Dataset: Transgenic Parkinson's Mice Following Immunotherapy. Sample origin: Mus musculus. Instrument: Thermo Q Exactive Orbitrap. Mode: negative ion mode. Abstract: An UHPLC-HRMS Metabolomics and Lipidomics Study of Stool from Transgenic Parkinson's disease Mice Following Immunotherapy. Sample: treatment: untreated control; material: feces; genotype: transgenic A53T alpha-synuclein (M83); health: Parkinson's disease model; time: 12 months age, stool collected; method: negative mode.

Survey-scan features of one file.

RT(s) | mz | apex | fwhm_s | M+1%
599 | 248.994 | 1.8e4 | 5 | -
599 | 1472.737 | 4.5e4 | 212 | -
599 | 385.019 | 2.5e4 | 4 | -
599 | 521.042 | 2.0e4 | 4 | -
601 | 248.990 | 1.4e4 | 7 | -
602 | 248.916 | 2.4e4 | 3 | -
602 | 520.776 | 1.7e4 | 3 | -
603 | 248.974 | 6.2e4 | 5 | -
603 | 248.927 | 1.9e4 | 6 | -
603 | 248.936 | 1.5e4 | 4 | -
604 | 542.856 | 1.3e4 | 36 | -
605 | 586.904 | 1.4e4 | 50 | -
605 | 810.809 | 1.4e4 | 29 | -
605 | 787.056 | 1.3e4 | 52 | -
605 | 936.795 | 1.4e4 | 8 | -
606 | 248.974 | 6.2e4 | 5 | -
606 | 1202.792 | 1.4e4 | 33 | -
606 | 705.495 | 1.4e4 | 7 | -
606 | 627.561 | 2.8e4 | 8 | 48
607 | 591.582 | 1.7e4 | 7 | -
607 | 730.062 | 1.3e4 | 60 | -
607 | 733.150 | 1.3e4 | 57 | -
607 | 751.567 | 5.2e4 | 9 | 53
607 | 248.998 | 2.9e4 | 7 | -
607 | 656.840 | 1.7e4 | 23 | -
608 | 248.990 | 1.4e4 | 2 | -
608 | 791.050 | 1.3e4 | 25 | -
609 | 248.936 | 1.3e4 | 5 | -
609 | 384.873 | 1.8e4 | 15 | -
609 | 846.802 | 1.4e4 | 63 | -
609 | 851.823 | 1.3e4 | 30 | -
610 | 613.096 | 1.3e4 | 50 | -
610 | 248.928 | 2.3e4 | 7 | -
610 | 520.788 | 2.3e4 | 2 | -
610 | 249.001 | 3.4e4 | 2 | -
610 | 227.013 | 1.6e4 | 11 | -
611 | 385.019 | 2.8e4 | 8 | -
611 | 227.017 | 1.5e4 | 5 | -
612 | 778.619 | 1.9e4 | 10 | -
612 | 735.146 | 1.3e4 | 47 | -
613 | 248.997 | 2.7e4 | 2 | -
613 | 385.006 | 2.2e4 | 2 | -
614 | 752.603 | 3.9e4 | 7 | -
614 | 684.616 | 1.3e4 | 6 | -
616 | 753.607 | 1.8e4 | 8 | -
616 | 520.801 | 2.0e4 | 6 | -
616 | 384.866 | 1.9e4 | 6 | -
616 | 228.983 | 3.8e4 | 647 | -
617 | 248.974 | 6.6e4 | 28 | -
617 | 248.993 | 1.3e4 | 3 | -
619 | 521.034 | 2.1e4 | 2 | -
619 | 249.002 | 3.2e4 | 4 | -
619 | 385.015 | 2.6e4 | 4 | -
620 | 248.936 | 1.5e4 | 18 | -
620 | 227.015 | 1.4e4 | 9 | -
620 | 248.990 | 1.3e4 | 5 | -
620 | 520.790 | 2.0e4 | 4 | -
621 | 657.073 | 1.3e4 | 4 | -
622 | 959.687 | 3.6e4 | 9 | 31
622 | 1094.659 | 1.4e4 | 8 | -
623 | 248.923 | 3.2e4 | 12 | -
623 | 258.901 | 1.3e4 | 18 | -
623 | 958.683 | 5.9e4 | 9 | -
623 | 844.687 | 3.1e4 | 9 | 55
623 | 726.627 | 2.9e4 | 9 | -
623 | 520.801 | 1.8e4 | 7 | -
623 | 794.614 | 6.2e4 | 10 | -
624 | 782.614 | 2.1e4 | 9 | -
624 | 727.631 | 1.7e4 | 7 | -
626 | 795.618 | 3.1e4 | 9 | -
627 | 521.021 | 1.4e4 | 5 | -
628 | 385.007 | 2.3e4 | 6 | -
628 | 248.918 | 2.7e4 | 4 | -
628 | 384.854 | 2.2e4 | 4 | -
631 | 249.000 | 3.5e4 | 7 | -
631 | 385.012 | 2.9e4 | 7 | -
631 | 521.031 | 2.3e4 | 6 | -
631 | 227.013 | 1.5e4 | 7 | -
631 | 416.873 | 1.4e4 | 127 | -
633 | 248.919 | 3.1e4 | 7 | -
633 | 384.855 | 2.4e4 | 7 | -
633 | 520.789 | 1.7e4 | 3 | -
633 | 226.942 | 1.4e4 | 17 | -
633 | 248.995 | 2.2e4 | 4 | -
633 | 521.011 | 1.4e4 | 4 | -
634 | 248.915 | 1.6e4 | 3 | -
634 | 248.932 | 1.5e4 | 8 | -
634 | 249.005 | 3.2e4 | 4 | -
634 | 385.020 | 2.5e4 | 4 | -
634 | 521.043 | 2.0e4 | 4 | -
634 | 227.016 | 1.4e4 | 4 | -
635 | 520.779 | 1.7e4 | 6 | -
638 | 248.997 | 2.2e4 | 3 | -
638 | 521.019 | 1.4e4 | 3 | -
638 | 667.003 | 1.3e4 | 56 | -
639 | 248.986 | 1.3e4 | 14 | -
640 | 384.984 | 1.3e4 | 12 | -
640 | 249.004 | 3.5e4 | 1 | -
640 | 385.019 | 3.0e4 | 1 | -
640 | 248.920 | 2.8e4 | 6 | -
